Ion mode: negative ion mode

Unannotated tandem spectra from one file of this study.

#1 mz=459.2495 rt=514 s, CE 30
#1 277.214 100
#2 459.249 24

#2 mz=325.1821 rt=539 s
#1 325.182 100

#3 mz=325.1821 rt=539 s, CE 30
#1 183.009 13
#2 325.182 100

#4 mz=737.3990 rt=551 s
#1 727.365 1
#2 737.400 100

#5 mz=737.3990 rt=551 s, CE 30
#1 101.058 100
#2 199.167 90

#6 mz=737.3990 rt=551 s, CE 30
#1 425.164 100

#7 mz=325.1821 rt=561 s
#1 293.176 25
#2 294.180 4
#3 325.182 100

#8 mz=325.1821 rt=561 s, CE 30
#1 183.009 14
#2 325.182 100

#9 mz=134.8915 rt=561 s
#1 134.891 100

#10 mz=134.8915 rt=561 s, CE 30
#1 134.862 22
#2 134.892 100

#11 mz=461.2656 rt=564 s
#1 461.266 100

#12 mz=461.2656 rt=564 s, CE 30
#1 279.231 100
#2 461.266 19

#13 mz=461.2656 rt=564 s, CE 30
#1 279.230 100
#2 461.266 16

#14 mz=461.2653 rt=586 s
#1 325.182 14
#2 326.185 3
#3 461.265 100

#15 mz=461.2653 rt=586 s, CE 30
#1 279.231 100
#2 461.265 29

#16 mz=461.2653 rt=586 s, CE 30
#1 279.231 100
#2 461.264 30

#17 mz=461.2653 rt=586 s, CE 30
#1 279.231 100

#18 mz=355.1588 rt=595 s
#1 353.164 3
#2 355.159 100

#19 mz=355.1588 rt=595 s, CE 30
#1 96.861 20
#2 99.923 44
#3 116.927 55
#4 355.159 100

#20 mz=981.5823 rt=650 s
#1 791.493 77
#2 792.496 33
#3 793.495 10
#4 981.583 100

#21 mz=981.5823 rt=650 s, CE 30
#1 277.218 100
